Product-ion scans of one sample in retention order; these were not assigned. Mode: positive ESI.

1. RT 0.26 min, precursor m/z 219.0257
peak_mz	Rel. Int.
82.945	12
104.107	9
129.099	10
130.085	5
131.087	6
149.992	13
151.953	5
151.988	5
177.003	5
177.058	7
190.054	6
200.943	5
217.090	4
219.025	100

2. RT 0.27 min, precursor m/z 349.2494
peak_mz	Rel. Int.
152.031	24
169.055	12
169.986	100
170.041	25
180.005	9
185.959	13
203.051	23
204.054	13
204.134	10
214.004	16
220.069	16
229.977	21
236.040	11
347.192	26

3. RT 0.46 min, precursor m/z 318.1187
peak_mz	Rel. Int.
116.071	5
123.043	3
130.084	4
136.075	17
137.045	100
138.047	5
143.119	4
165.056	14
182.081	50
183.084	11

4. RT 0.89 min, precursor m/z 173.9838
peak_mz	Rel. Int.
86.095	15
111.986	40
113.069	12
120.072	11
132.957	31
140.081	10
142.952	23
149.957	13
150.967	48
154.048	12
155.972	34
156.068	12
156.975	13
173.983	100

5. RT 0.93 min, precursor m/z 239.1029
peak_mz	Rel. Int.
86.097	36
97.102	10
122.059	12
129.102	22
130.087	17
136.073	42
148.117	11
171.115	9
173.132	13
182.082	85
183.086	13
193.097	34
220.105	10
239.104	100

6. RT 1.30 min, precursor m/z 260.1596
peak_mz	Rel. Int.
84.045	15
86.097	25
118.086	16
130.088	18
132.102	19
143.079	26
157.134	22
177.009	14
185.127	16
197.127	41
242.150	100
243.132	76
244.138	11
260.156	96

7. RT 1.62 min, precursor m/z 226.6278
peak_mz	Rel. Int.
84.045	10
84.083	24
110.072	8
116.067	8
120.080	100
121.084	18
129.101	17
130.086	16
131.081	7
147.113	24
159.072	8
175.118	13
207.103	9
218.147	6

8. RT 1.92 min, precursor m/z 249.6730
peak_mz	Rel. Int.
86.097	92
87.100	6
116.071	3
140.082	4
158.091	5
175.118	36
199.179	100
200.183	12
227.175	37
228.178	6
248.116	4

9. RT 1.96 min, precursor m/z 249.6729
peak_mz	Rel. Int.
86.097	100
87.101	5
116.071	4
129.103	5
140.081	4
147.114	6
158.093	7
175.119	38
185.073	6
199.179	72
200.186	7
227.175	18
228.180	11
232.097	5

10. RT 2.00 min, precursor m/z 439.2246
peak_mz	Rel. Int.
110.071	11
143.117	18
171.112	29
199.106	5
215.139	14
227.104	4
267.108	4
354.171	100
354.674	29
355.174	7
356.146	7
389.692	5
396.151	5
439.225	23

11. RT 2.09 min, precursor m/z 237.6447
peak_mz	Rel. Int.
84.083	10
86.098	100
87.101	5
118.088	5
130.065	14
130.088	20
133.082	6
147.113	10
159.091	23
170.063	6
175.118	14
199.181	8
202.140	6
213.124	6

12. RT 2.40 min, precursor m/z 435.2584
peak_mz	Rel. Int.
84.082	6
86.097	30
129.102	6
185.164	50
186.168	7
199.107	10
204.132	10
213.158	55
227.100	21
318.177	12
329.181	100
329.684	28
433.246	9
435.259	16

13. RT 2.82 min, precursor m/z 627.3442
peak_mz	Rel. Int.
86.097	17
120.080	13
129.103	16
155.080	13
201.120	12
215.138	30
243.130	29
624.286	19
624.369	24
624.814	19
625.323	28
625.365	15
625.823	19
627.348	100

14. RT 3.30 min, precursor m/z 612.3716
peak_mz	Rel. Int.
86.097	90
129.067	52
129.102	66
136.075	83
185.165	48
199.176	52
212.102	51
393.251	53
506.298	100
609.305	82
609.355	49
609.795	51
610.310	70
612.370	84

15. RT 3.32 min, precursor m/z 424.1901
peak_mz	Rel. Int.
84.044	6
86.098	15
120.079	14
124.075	16
129.101	6
180.101	100
181.105	15
182.102	5
187.145	6
303.170	83
304.170	26
377.129	7
421.732	6
424.186	20

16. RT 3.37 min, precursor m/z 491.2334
peak_mz	Rel. Int.
86.098	57
87.101	21
104.054	30
116.070	50
120.079	100
129.101	57
159.091	22
181.095	25
201.110	26
202.084	23
229.098	41
263.134	22
376.168	51
488.263	29

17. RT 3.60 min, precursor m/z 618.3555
peak_mz	Rel. Int.
120.078	34
129.104	45
132.103	36
199.179	40
215.139	84
227.170	34
243.135	62
356.219	37
462.249	40
615.325	43
615.350	64
615.993	53
616.363	46
618.362	100

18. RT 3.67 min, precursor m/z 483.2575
peak_mz	Rel. Int.
86.098	50
101.069	27
118.088	31
120.081	100
159.086	24
228.132	26
229.117	34
233.163	47
246.149	29
347.199	27
424.714	32
480.539	31
480.788	25
483.263	27

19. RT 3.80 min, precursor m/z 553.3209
peak_mz	Rel. Int.
86.098	27
120.082	45
129.102	76
175.120	24
187.111	25
217.132	54
245.128	26
256.164	60
425.749	100
426.239	25
426.757	35
527.492	37
550.239	25
551.288	29

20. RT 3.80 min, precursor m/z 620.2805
peak_mz	Rel. Int.
86.097	53
120.081	85
132.102	56
136.075	60
187.104	31
198.088	35
233.095	44
245.127	59
359.147	32
399.219	33
486.237	37
618.013	38
618.287	35
620.278	100

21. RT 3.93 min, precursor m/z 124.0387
peak_mz	Rel. Int.
113.967	4
124.038	100

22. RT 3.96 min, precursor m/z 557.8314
peak_mz	Rel. Int.
89.060	47
133.086	36
177.111	16
221.138	19
538.355	14
546.842	57
547.342	32
547.847	21
549.319	49
549.822	43
555.228	14
555.355	61
555.856	42
557.836	100

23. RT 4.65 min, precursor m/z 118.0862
peak_mz	Rel. Int.
106.527	13
118.085	100

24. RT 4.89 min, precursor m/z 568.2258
peak_mz	Rel. Int.
393.212	24
394.213	5
411.220	37
412.221	14
429.229	26
447.243	20
465.254	7
491.177	7
509.185	12
527.196	56
528.201	18
545.209	100
546.208	19
547.213	13

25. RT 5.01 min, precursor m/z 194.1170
peak_mz	Rel. Int.
89.061	6
99.990	12
107.963	11
120.082	10
133.968	6
135.044	10
146.996	9
151.092	9
171.027	7
176.087	10
177.112	10
191.076	8
192.125	8
194.115	100

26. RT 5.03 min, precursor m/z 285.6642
peak_mz	Rel. Int.
178.094	11
206.114	32
215.118	70
224.123	87
233.129	65
242.134	70
243.137	16
245.136	15
251.142	100
252.152	11
260.144	65
262.855	13
263.149	32
272.155	66

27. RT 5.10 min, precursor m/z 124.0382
peak_mz	Rel. Int.
105.030	6
124.039	100

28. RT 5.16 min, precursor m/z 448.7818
peak_mz	Rel. Int.
159.120	38
161.134	39
353.248	85
355.264	91
373.276	77
389.265	41
410.756	38
417.234	36
427.261	79
428.263	47
428.767	41
429.232	39
431.313	45
447.241	100

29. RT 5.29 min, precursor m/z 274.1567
peak_mz	Rel. Int.
113.963	33
133.099	22
154.989	26
178.029	17
193.062	22
195.134	25
196.093	20
196.139	24
215.127	28
224.125	100
233.128	50
260.147	22
263.152	21
272.154	45

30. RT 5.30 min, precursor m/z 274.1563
peak_mz	Rel. Int.
135.080	34
152.042	27
171.085	32
185.092	25
195.137	27
215.118	54
224.128	48
233.130	63
237.159	27
244.125	32
254.144	59
256.162	48
263.154	92
272.154	100

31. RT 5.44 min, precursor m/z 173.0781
peak_mz	Rel. Int.
113.106	10
113.966	8
122.016	8
132.001	15
132.956	11
150.020	13
151.936	12
154.965	9
155.150	8
173.078	100

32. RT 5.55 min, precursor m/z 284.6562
peak_mz	Rel. Int.
85.100	17
167.031	17
223.114	85
232.121	97
241.124	33
244.127	15
253.134	100
253.876	18
257.251	35
262.141	66
265.251	25
271.139	15
273.152	28
283.143	20

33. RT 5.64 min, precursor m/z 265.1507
peak_mz	Rel. Int.
170.076	9
199.153	6
200.154	6
206.108	7
215.125	5
224.122	26
233.129	54
235.801	6
242.135	100
242.302	5
247.281	6
251.141	21
254.145	74
263.148	19

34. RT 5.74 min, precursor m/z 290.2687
peak_mz	Rel. Int.
83.083	5
85.101	6
147.119	6
154.124	7
163.142	6
189.068	8
197.102	7
233.124	6
242.246	25
249.053	6
256.057	6
271.228	6
285.126	6
290.273	100

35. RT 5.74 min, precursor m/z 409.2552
peak_mz	Rel. Int.
173.024	3
201.165	4
211.137	3
239.032	3
241.038	3
257.200	4
296.131	4
299.166	3
355.267	9
371.259	8
394.836	5
407.222	7
407.272	5
409.259	100

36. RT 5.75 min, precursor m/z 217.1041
peak_mz	Rel. Int.
97.064	12
98.988	17
124.990	11
131.005	10
133.102	16
140.996	11
155.983	16
166.082	16
172.074	12
196.114	23
198.161	9
202.141	27
204.090	9
217.104	100

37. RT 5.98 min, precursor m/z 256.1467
peak_mz	Rel. Int.
97.102	49
117.069	40
137.137	40
149.139	64
161.134	42
177.085	47
191.953	56
195.142	65
214.987	38
224.101	42
225.128	100
228.141	42
237.140	78
245.147	82

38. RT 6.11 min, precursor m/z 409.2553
peak_mz	Rel. Int.
107.085	7
125.978	7
173.093	8
261.186	9
276.227	8
279.835	7
281.221	7
281.241	7
328.136	8
353.239	6
355.262	8
373.276	11
407.250	9
409.252	100

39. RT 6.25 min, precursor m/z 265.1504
peak_mz	Rel. Int.
83.087	67
145.101	52
147.122	51
149.130	56
214.102	60
215.121	55
224.126	78
233.126	82
235.112	97
243.119	65
245.131	100
254.134	45
256.141	70
263.235	48

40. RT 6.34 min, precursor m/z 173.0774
peak_mz	Rel. Int.
95.061	9
104.012	11
113.045	9
131.924	13
144.051	15
148.975	13
149.939	11
150.012	15
161.086	9
163.975	13
167.971	11
168.027	8
171.074	14
173.077	100

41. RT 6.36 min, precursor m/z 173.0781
peak_mz	Rel. Int.
131.929	6
149.939	12
150.068	14
155.976	11
168.007	7
173.077	100

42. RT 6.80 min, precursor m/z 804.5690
peak_mz	Rel. Int.
355.262	8
357.277	27
358.281	7
408.312	15
409.255	8
409.313	12
410.326	14
413.267	77
414.269	18
415.281	100
416.286	18
433.294	9
608.423	13
608.921	13

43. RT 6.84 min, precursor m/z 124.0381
peak_mz	Rel. Int.
116.973	19
124.038	100

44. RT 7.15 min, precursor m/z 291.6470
peak_mz	Rel. Int.
104.106	18
109.068	11
110.975	11
124.997	37
162.944	12
184.070	52
198.970	22
210.969	11
230.062	11
240.098	100
241.109	22
255.130	24
258.040	15
263.096	11

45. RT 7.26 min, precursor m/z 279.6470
peak_mz	Rel. Int.
81.070	77
104.105	100
116.985	41
136.933	54
149.025	44
171.034	41
171.093	41
179.986	38
182.992	40
184.027	38
184.068	96
222.975	38
228.978	62
240.102	71

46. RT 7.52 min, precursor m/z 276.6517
peak_mz	Rel. Int.
118.920	37
130.058	36
136.936	53
159.039	45
173.972	53
184.072	56
213.950	37
233.132	59
237.110	44
237.989	51
239.236	100
241.159	36
252.953	52
271.980	79

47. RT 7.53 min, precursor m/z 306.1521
peak_mz	Rel. Int.
118.924	30
154.944	41
156.177	27
164.029	26
166.066	29
180.955	42
184.074	100
258.018	29
260.001	31
268.148	41
276.835	29
277.154	88
286.157	55
296.144	39

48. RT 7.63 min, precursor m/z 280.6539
peak_mz	Rel. Int.
83.088	26
97.099	20
105.069	22
124.997	63
136.929	42
163.011	26
165.060	20
166.067	22
177.128	24
180.960	29
184.072	100
229.162	35
240.096	48
259.898	33

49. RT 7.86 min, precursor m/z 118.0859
peak_mz	Rel. Int.
117.105	13
117.957	27
117.980	8
118.086	100

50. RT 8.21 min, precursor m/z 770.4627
peak_mz	Rel. Int.
137.059	22
145.061	27
184.070	34
274.101	26
327.105	21
503.357	16
520.379	17
623.409	58
624.422	38
627.534	27
752.449	100
753.456	37
754.447	16
770.460	98

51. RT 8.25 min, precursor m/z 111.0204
peak_mz	Rel. Int.
77.999	26
82.981	14
87.005	100
88.005	58
89.003	31
96.007	35
97.011	57
98.002	51
99.010	30
100.020	23
101.063	9
105.019	21
107.011	30
109.021	18

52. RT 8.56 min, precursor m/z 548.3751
peak_mz	Rel. Int.
131.001	5
149.011	4
196.109	14
197.111	3
261.221	4
317.177	12
335.191	8
341.306	5
372.242	100
372.744	30
373.242	6
373.747	5
461.266	5
548.369	11

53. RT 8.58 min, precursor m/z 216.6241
peak_mz	Rel. Int.
122.106	5
127.115	6
131.000	20
133.021	5
133.933	7
149.012	24
150.058	5
151.939	6
166.980	5
167.023	5
182.204	5
196.111	100
205.113	12
215.085	7

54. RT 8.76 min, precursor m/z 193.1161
peak_mz	Rel. Int.
95.085	13
123.115	12
131.007	15
135.043	11
137.129	11
143.976	14
147.958	14
148.985	19
149.015	15
150.971	14
163.140	12
167.024	17
185.128	13
193.116	100

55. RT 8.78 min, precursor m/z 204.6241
peak_mz	Rel. Int.
83.089	5
86.106	3
95.087	3
109.102	4
116.989	6
121.100	8
131.001	42
134.992	4
135.117	5
149.012	37
163.151	3
167.022	12
184.110	4
193.116	100

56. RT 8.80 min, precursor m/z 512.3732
peak_mz	Rel. Int.
131.001	3
193.117	4
223.048	4
230.135	10
293.177	5
311.189	22
329.199	8
348.242	100
348.743	37
349.246	8
367.215	4
385.222	4
510.391	4
512.374	16

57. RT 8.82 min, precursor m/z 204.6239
peak_mz	Rel. Int.
81.071	5
82.981	3
95.085	4
100.990	6
113.095	3
121.101	7
131.000	38
149.013	26
149.133	5
167.021	18
184.111	9
193.117	100
194.113	4
202.122	17

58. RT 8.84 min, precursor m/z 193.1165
peak_mz	Rel. Int.
97.105	17
128.012	19
131.001	69
135.042	56
135.109	17
146.969	16
147.096	18
150.970	17
153.161	16
164.988	16
167.017	17
167.952	21
180.121	17
193.117	100

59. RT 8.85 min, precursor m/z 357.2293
peak_mz	Rel. Int.
82.027	4
117.067	5
119.085	100
144.994	5
230.103	4
237.220	17
239.134	5
240.273	26
263.228	7
264.238	4
275.189	4
311.264	5
340.357	7
355.281	8

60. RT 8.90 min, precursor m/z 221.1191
peak_mz	Rel. Int.
79.059	14
84.051	8
119.001	8
119.035	8
124.118	7
131.001	32
149.010	18
167.024	23
169.027	10
169.105	8
175.090	17
184.096	12
195.104	7
221.119	100

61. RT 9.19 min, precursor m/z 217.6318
peak_mz	Rel. Int.
81.066	13
99.079	9
107.088	9
110.104	9
112.991	10
131.001	61
132.004	10
133.040	16
149.012	40
167.016	18
197.121	100
197.177	10
206.123	76
207.110	12

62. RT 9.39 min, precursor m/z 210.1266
peak_mz	Rel. Int.
91.054	18
93.064	12
107.083	14
130.998	43
135.118	21
137.076	14
148.992	21
149.011	100
150.067	24
154.085	13
159.118	14
167.023	31
168.970	12
210.129	78

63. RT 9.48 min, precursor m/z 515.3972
peak_mz	Rel. Int.
112.028	27
142.026	93
223.046	12
231.142	26
341.307	7
350.259	100
350.758	38
351.261	7
387.240	8
389.308	6
512.386	15
513.350	24
513.393	9
515.396	24

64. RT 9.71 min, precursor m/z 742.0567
peak_mz	Rel. Int.
231.015	7
253.139	14
265.255	15
384.260	25
385.259	100
385.762	61
386.257	58
386.758	17
387.260	7
413.222	21
414.223	7
415.216	8
563.405	9
564.403	8

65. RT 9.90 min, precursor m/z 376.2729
peak_mz	Rel. Int.
131.000	14
223.049	15
244.153	11
247.250	9
265.250	32
283.264	10
321.206	20
337.177	10
339.220	33
339.290	26
357.235	12
357.304	22
358.226	9
376.275	100

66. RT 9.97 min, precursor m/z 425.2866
peak_mz	Rel. Int.
98.984	1
111.085	1
127.013	2
155.009	4
183.041	11
221.226	1
362.252	1
376.777	2
393.154	1
408.334	1
423.281	2
423.337	1
423.775	1
425.287	100

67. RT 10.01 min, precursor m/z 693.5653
peak_mz	Rel. Int.
184.072	7
224.065	2
247.208	3
337.166	3
339.294	3
353.268	3
424.798	3
478.330	2
517.373	2
550.419	3
690.462	3
691.462	4
691.577	3
693.566	100

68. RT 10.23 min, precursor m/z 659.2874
peak_mz	Rel. Int.
153.994	3
184.070	5
191.173	2
382.757	3
411.282	3
478.333	2
488.315	2
506.849	2
542.323	3
638.315	3
654.005	2
657.464	9
657.536	7
659.289	100

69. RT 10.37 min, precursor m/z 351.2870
peak_mz	Rel. Int.
125.005	4
131.086	3
140.892	5
173.021	3
184.074	11
247.997	4
276.998	4
301.031	3
307.262	3
321.245	4
349.033	3
349.196	9
349.269	9
351.287	100

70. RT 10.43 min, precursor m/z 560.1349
peak_mz	Rel. Int.
197.081	18
223.046	23
232.788	12
301.056	12
373.115	13
374.109	22
375.096	19
378.289	49
378.787	20
387.277	13
557.387	71
557.437	21
558.380	13
560.130	100

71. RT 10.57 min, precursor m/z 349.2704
peak_mz	Rel. Int.
117.964	2
150.990	1
164.850	2
184.066	1
207.178	2
217.117	2
259.159	2
292.083	2
304.239	2
305.021	1
321.884	2
347.186	2
347.256	16
349.270	100

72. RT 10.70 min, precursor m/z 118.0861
peak_mz	Rel. Int.
94.945	5
118.085	100

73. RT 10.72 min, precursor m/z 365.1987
peak_mz	Rel. Int.
167.036	6
171.029	6
173.029	6
174.986	9
184.987	7
189.004	9
193.053	6
198.999	7
203.025	9
213.041	7
231.064	8
323.693	6
363.185	10
365.198	100

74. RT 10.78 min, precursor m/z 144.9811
peak_mz	Rel. Int.
85.042	21
121.965	71
123.969	8
131.960	18
144.983	100

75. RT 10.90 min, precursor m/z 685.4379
peak_mz	Rel. Int.
135.119	2
144.062	2
191.179	2
301.292	2
384.149	3
440.229	3
449.282	2
480.211	2
496.264	3
552.355	2
664.599	3
682.613	3
683.479	4
685.435	100

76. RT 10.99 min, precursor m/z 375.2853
peak_mz	Rel. Int.
96.854	9
173.130	7
183.113	8
184.983	12
194.938	8
218.006	8
269.993	8
316.878	7
337.244	9
342.749	9
352.728	9
365.181	8
373.236	10
375.287	100

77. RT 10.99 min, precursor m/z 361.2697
peak_mz	Rel. Int.
133.102	5
157.100	5
184.072	7
197.126	6
207.214	6
233.030	6
255.231	5
314.126	8
317.019	5
322.229	5
342.301	5
350.281	6
359.236	7
361.271	100

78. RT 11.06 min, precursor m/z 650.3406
peak_mz	Rel. Int.
126.053	33
138.053	25
144.067	24
186.077	100
204.088	54
252.267	33
260.983	27
264.268	94
279.002	42
339.023	28
366.134	33
381.038	25
422.068	38
650.341	95

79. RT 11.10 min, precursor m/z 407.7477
peak_mz	Rel. Int.
86.097	53
163.013	68
184.072	100
184.987	64
189.001	85
203.184	61
334.169	65
337.166	85
338.166	77
339.159	81
398.342	54
399.305	55
405.261	72
407.750	96

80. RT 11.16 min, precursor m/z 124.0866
peak_mz	Rel. Int.
107.057	4
124.087	100

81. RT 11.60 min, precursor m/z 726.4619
peak_mz	Rel. Int.
184.072	66
363.288	5
685.437	100
686.438	43
687.444	8

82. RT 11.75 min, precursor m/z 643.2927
peak_mz	Rel. Int.
175.076	3
184.074	4
203.174	2
205.130	3
265.260	3
503.322	3
563.463	2
606.612	2
621.406	2
622.428	3
641.400	4
641.467	11
641.536	5
643.292	100

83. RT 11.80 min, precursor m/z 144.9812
peak_mz	Rel. Int.
85.041	17
96.069	7
104.043	9
117.977	7
118.968	8
119.970	5
120.963	7
121.966	79
123.962	5
131.960	20
144.981	100

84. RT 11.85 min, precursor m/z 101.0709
peak_mz	Rel. Int.
79.995	10
101.070	100

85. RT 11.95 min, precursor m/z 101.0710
peak_mz	Rel. Int.
89.001	5
98.008	9
99.003	7
101.073	100

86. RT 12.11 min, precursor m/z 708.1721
peak_mz	Rel. Int.
184.073	76
223.062	14
224.059	16
225.060	12
268.997	14
283.046	13
287.012	15
356.064	12
373.099	12
523.463	15
571.465	14
706.144	13
706.539	21
708.172	100

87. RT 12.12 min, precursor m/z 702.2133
peak_mz	Rel. Int.
184.073	100
223.065	36
225.042	31
281.049	33
285.006	27
299.060	75
355.067	99
357.067	26
359.030	46
371.100	90
373.090	23
429.088	24
445.119	24
446.113	21

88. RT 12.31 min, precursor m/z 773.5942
peak_mz	Rel. Int.
184.072	100
185.075	12
629.547	9
630.551	3
637.558	3
731.502	6
769.594	12
770.592	10
773.588	11

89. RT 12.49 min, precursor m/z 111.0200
peak_mz	Rel. Int.
79.001	10
88.006	80
89.002	15
92.998	5
97.010	100
98.007	8
100.015	21
106.015	42
107.017	5
109.018	20

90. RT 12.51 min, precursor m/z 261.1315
peak_mz	Rel. Int.
164.084	13
238.028	13
241.874	12
261.128	100

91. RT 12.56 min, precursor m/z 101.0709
peak_mz	Rel. Int.
89.002	18
101.071	100

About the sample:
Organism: Mus musculus
Mass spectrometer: maXis
Preparation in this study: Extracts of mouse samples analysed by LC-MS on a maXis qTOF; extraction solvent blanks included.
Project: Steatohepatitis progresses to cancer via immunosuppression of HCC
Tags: HCC, NAFLD, NASH
Accession: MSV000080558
